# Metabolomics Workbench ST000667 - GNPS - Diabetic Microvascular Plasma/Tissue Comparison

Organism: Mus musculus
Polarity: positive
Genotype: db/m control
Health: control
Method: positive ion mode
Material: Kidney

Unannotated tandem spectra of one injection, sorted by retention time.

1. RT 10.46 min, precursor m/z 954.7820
59.064   90
609.522   1000
611.547   53
671.505   88
695.488   41
695.525   36
760.568   41
847.505   43
937.761   209

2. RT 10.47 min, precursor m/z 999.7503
100.113   581
195.036   800
601.508   490
651.525   573
652.521   638
652.536   462
653.549   532
654.549   882
698.510   559
853.713   608
879.745   938
905.747   351
939.759   434
999.763   1000

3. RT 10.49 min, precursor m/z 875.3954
263.237   34
265.253   21
313.274   17
573.487   44
575.501   1000
576.506   127
577.516   788
578.521   104
601.516   938
602.522   125
603.531   145
604.534   18
857.755   110
858.753   26

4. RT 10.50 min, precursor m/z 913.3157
601.516   15
603.531   13
607.850   40
608.858   393
609.864   451
610.870   370
611.876   251
612.882   159
613.888   72
614.892   10
894.861   14
910.373   5
913.316   1000

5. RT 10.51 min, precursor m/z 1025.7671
195.036   1000
369.334   52
601.516   50
679.565   250
680.568   444
696.506   85
867.742   133
880.746   80
905.755   109
965.297   59
965.767   59
983.789   83
1008.797   133
1025.768   821

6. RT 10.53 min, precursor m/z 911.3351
601.515   35
605.843   84
606.847   770
607.853   1000
608.858   876
609.863   775
610.871   537
611.878   397
612.883   249
613.885   104
623.498   30
625.515   31
905.750   344
908.401   39

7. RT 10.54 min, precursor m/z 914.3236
608.859   34
609.865   337
610.871   390
611.878   293
612.883   167
613.888   62
614.896   10
628.595   7
629.606   17
631.622   7
895.870   8
914.323   1000

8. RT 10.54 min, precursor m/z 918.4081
611.887   30
612.883   212
613.888   1000
614.896   216
615.893   16
915.400   21

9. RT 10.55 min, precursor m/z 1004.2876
656.567   36
676.548   37
681.568   19
704.571   28
729.623   29
918.785   32
919.253   54
921.287   43
921.726   11
922.294   1000
968.997   22
986.800   22
986.858   78
1004.299   991

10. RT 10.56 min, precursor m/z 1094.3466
116.969   33
195.036   676
196.040   36
812.797   15
825.809   18
899.898   20
929.745   43
998.785   80
1028.805   40
1028.843   44
1028.917   12
1058.883   55
1076.906   24
1094.343   1000

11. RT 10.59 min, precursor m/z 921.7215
88.076   70
575.531   68
613.890   78
614.892   359
615.891   760
616.902   858
635.930   65
855.723   100
855.742   209
904.356   1000

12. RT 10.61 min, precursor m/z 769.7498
184.075   10
203.178   8
341.304   11
342.305   16
361.280   8
369.348   41
495.456   24
496.471   15
628.535   192
628.562   18
628.585   7
630.623   29
696.666   117
769.752   1000

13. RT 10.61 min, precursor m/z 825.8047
239.237   20
523.472   28
524.475   44
551.502   676
552.505   1000
579.535   19
580.537   44
752.724   43
823.132   17

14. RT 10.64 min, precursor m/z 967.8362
59.064   65
577.524   12
618.513   12
626.518   25
882.749   396
883.744   17
884.759   26
885.760   84
907.758   49
909.770   15
923.754   36
931.768   11
964.703   31
967.836   1000

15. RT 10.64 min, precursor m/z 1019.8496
752.715   11
783.767   12
825.812   1000
855.735   120
857.738   14
959.741   60
1019.837   231

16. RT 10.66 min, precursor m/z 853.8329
550.489   24
551.497   104
552.503   301
553.507   453
554.511   292
577.517   105
578.520   516
579.522   1000
580.526   851
581.539   28
582.539   23
608.557   14
780.755   20
836.763   27

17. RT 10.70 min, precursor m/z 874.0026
203.070   70
221.079   78
473.367   227
474.363   201
530.428   187
574.483   98
576.498   198
601.507   79
744.658   78
782.704   130
799.717   79
800.719   874
815.675   93
856.780   1000

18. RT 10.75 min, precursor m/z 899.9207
59.063   257
237.085   93
551.502   82
552.490   82
599.523   261
600.488   111
600.516   313
601.512   108
602.525   322
604.521   86
843.822   209
882.712   110
882.759   1000
896.937   167

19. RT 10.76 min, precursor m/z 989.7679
59.064   11
795.769   82
797.780   26
827.834   36
907.768   1000
909.774   17
989.778   659

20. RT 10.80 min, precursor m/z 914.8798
250.251   16
262.253   134
264.270   41
280.264   21
546.524   20
593.550   37
600.601   17
612.600   60
614.622   26
617.545   22
630.614   1000
632.631   269
896.865   20
914.874   334

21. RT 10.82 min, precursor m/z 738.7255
327.337   36
395.385   556
395.407   85
409.396   266
423.422   95
465.456   43
597.457   49
597.481   138
619.639   536
623.472   50
623.504   165
703.574   53
721.492   196
738.727   1000

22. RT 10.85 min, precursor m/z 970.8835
59.064   120
621.301   35
672.580   33
845.509   39
845.545   92
863.540   46
875.598   55
885.775   1000
893.586   40
905.649   49
910.775   135
910.798   43
926.772   75
935.693   114

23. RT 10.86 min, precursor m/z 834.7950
184.073   173
535.499   144
535.514   144
537.527   671
547.465   188
561.519   1000
563.533   737
563.571   82
565.546   78
575.514   171
589.552   188
591.564   159
817.744   144
834.788   959

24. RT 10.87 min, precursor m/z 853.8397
551.501   67
552.505   123
579.532   110
580.536   209
780.756   27
851.087   7
853.835   1000

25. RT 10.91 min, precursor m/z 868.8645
253.253   13
254.255   13
579.531   316
580.535   968
581.538   1000

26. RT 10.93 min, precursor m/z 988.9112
580.542   60
603.531   41
641.576   58
794.600   127
825.822   102
826.820   365
854.847   72
871.787   43
872.766   157
925.519   57
971.718   267
971.770   73
971.847   150
988.907   1000

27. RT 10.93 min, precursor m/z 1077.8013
228.984   243
825.818   141
840.842   121
841.843   1000
867.822   144
873.767   129
882.885   81
883.766   802
883.883   162
910.770   164
995.892   86
1000.794   107
1030.834   161
1060.916   74

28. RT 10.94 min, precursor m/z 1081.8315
116.968   39
195.036   584
723.512   34
725.525   42
826.827   32
867.800   33
871.762   76
871.793   64
872.785   44
873.780   37
887.740   170
887.781   37
977.755   58
1081.829   1000

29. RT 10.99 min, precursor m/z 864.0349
563.537   393
564.539   1000
577.514   53
578.520   188
589.551   381
590.558   913
591.568   76
603.557   77
604.539   49
606.534   50
752.721   302
825.814   501
846.793   323
846.828   82

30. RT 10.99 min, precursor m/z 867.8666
253.253   25
254.257   12
578.675   20
579.531   755
580.534   1000
865.024   21

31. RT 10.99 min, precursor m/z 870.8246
253.254   8
328.290   6
579.530   103
580.533   202
581.537   278
582.539   341
583.544   201
794.747   9
812.624   7
867.820   11
867.861   13
870.821   1000

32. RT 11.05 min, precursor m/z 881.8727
551.501   99
552.504   142
579.531   548
580.534   1000
593.548   68
594.549   146
607.562   338
608.565   717
808.783   86

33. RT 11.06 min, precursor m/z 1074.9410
252.984   28
523.281   23
757.545   45
775.562   63
801.694   41
825.816   137
879.863   174
880.860   1000
912.774   32
912.813   62
997.780   310
1015.829   28
1027.833   297
1057.889   122

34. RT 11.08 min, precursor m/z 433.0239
104.993   121
186.997   269
195.035   22
195.046   40
196.040   54
197.042   40
217.015   85
238.998   1000
239.089   94
268.998   357
303.008   33
314.981   136
345.052   149
433.024   140

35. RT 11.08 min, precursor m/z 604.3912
87.045   32
121.066   128
163.076   52
177.128   473
207.103   498
219.138   100
262.331   31
263.164   1000
410.245   39
475.218   116
475.237   388
531.304   56
569.332   46
587.349   70

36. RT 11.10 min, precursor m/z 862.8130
547.473   50
561.521   81
563.537   328
565.553   598
575.506   124
577.500   56
577.525   109
589.553   819
591.570   372
603.523   65
780.523   56
845.776   53
845.790   62
862.812   1000

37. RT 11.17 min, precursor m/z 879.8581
577.520   9
578.525   10
579.551   10
605.538   9
606.547   9
740.733   6
752.730   81
752.766   7
806.773   12
825.814   125
877.035   11
877.093   6
879.854   1000

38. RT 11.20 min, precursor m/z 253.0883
59.064   419
88.938   32
114.953   27
116.969   742
134.979   60
152.990   27
195.037   1000
253.089   125

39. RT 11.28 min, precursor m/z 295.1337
59.064   13
114.950   14
116.969   578
134.979   83
152.990   30
195.036   1000
235.163   10
237.084   997
295.133   56

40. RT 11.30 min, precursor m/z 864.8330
184.074   71
537.525   46
549.482   50
563.539   179
565.550   537
577.512   161
591.568   1000
593.584   211
605.548   67
619.600   46
782.578   45
806.565   531
847.820   159
864.831   829

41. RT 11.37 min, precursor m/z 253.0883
59.064   397
88.938   34
114.954   42
116.969   723
134.978   55
152.989   34
195.036   1000
253.090   125

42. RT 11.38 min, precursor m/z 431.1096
116.968   188
134.978   36
152.988   33
188.938   11
195.036   735
222.997   15
237.083   1000
348.970   15
431.108   81

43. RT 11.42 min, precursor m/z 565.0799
116.970   31
134.979   11
192.894   16
195.036   309
268.948   50
310.991   35
311.002   25
329.008   192
340.950   14
353.040   22
371.052   1000
442.966   16
504.907   17
565.081   113

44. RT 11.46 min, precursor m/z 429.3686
59.065   139
116.968   104
165.093   150
195.038   449
235.067   88
237.088   119
265.015   96
311.000   137
329.007   322
346.955   206
371.056   1000
371.168   121
383.332   304
429.374   892

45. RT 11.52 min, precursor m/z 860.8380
533.521   27
559.545   76
561.501   16
561.557   352
563.573   372
587.575   145
589.589   109
675.623   54
800.466   12
800.811   17
843.797   12
843.865   37
843.890   17
860.834   1000

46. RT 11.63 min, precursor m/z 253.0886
59.064   416
88.938   31
114.953   35
116.968   770
134.979   60
152.989   25
195.036   1000
253.089   123

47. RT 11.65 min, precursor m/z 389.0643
116.968   322
134.980   45
152.988   23
195.036   1000
220.969   11
263.019   14
302.972   13
329.007   16
345.025   11
371.054   199
389.063   79

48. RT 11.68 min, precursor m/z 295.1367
59.063   11
114.952   15
116.969   554
134.979   70
152.989   24
195.036   929
237.083   1000
295.136   47

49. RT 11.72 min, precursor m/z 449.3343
59.064   1000
195.035   469
197.043   198
238.999   385
254.977   182
255.013   236
284.968   250
285.078   227
318.977   204
321.001   349
373.062   247
391.074   266
404.959   189
449.336   755

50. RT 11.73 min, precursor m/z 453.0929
217.018   305
259.064   1000
277.086   19
288.987   17
333.025   11
366.937   24
371.005   16
392.909   16
392.952   12
392.987   28
453.095   245

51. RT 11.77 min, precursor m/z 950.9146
537.488   34
551.501   127
565.513   48
579.536   24
593.542   13
649.609   65
663.629   84
677.640   400
691.658   92
705.667   37
705.693   12
868.814   21
879.731   32
950.904   1000

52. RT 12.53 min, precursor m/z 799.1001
217.018   570
393.034   26
411.045   1000
587.063   34
605.072   312
799.100   168

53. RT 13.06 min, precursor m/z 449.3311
59.064   803
116.969   101
173.079   91
195.037   261
196.039   117
197.042   166
239.001   198
255.094   177
284.968   137
318.985   184
320.999   114
388.985   184
389.094   97
449.336   1000

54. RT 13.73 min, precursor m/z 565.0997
116.968   33
195.036   274
268.951   34
310.997   54
329.007   153
353.044   28
371.054   1000

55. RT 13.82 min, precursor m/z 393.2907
64.980   119
116.970   36
149.023   114
150.027   61
195.036   83
217.017   155
228.983   492
272.943   55
315.012   81
332.960   126
333.022   164
349.014   36
376.259   234
393.296   1000

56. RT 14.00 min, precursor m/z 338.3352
59.063   410
104.993   134
111.119   80
116.968   248
195.037   586
201.046   128
217.017   123
237.082   301
277.956   350
280.096   774
303.300   116
321.250   128
321.321   77
338.340   1000

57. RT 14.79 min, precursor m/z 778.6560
209.011   31
221.048   126
237.042   86
253.040   28
461.294   38
473.328   166
479.305   39
489.319   49
491.336   182
507.337   38
731.590   31
743.617   1000
761.624   307
778.654   801

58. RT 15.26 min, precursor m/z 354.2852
59.052   81
59.062   67
87.045   74
103.077   326
104.993   118
175.133   147
186.996   190
268.998   215
271.973   163
294.007   102
319.263   142
337.220   58
337.255   80
354.285   1000

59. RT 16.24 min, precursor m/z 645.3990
59.063   80
228.983   15
239.001   15
253.091   44
257.139   31
316.964   17
393.030   19
450.980   31
472.984   50
480.943   21
524.979   22
559.005   62
585.020   63
645.406   1000

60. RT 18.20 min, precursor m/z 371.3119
59.064   338
116.969   521
129.054   83
134.978   54
195.035   1000
232.980   46
250.992   92
268.950   87
269.008   50
292.999   86
311.002   142
311.059   102
329.003   352
353.041   137

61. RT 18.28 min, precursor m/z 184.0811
59.062   34
82.999   906
84.083   30
98.985   27
101.010   1000
119.019   346
124.026   487
125.000   98
125.114   61
142.034   65
143.022   131
143.057   340
161.026   139
161.068   153
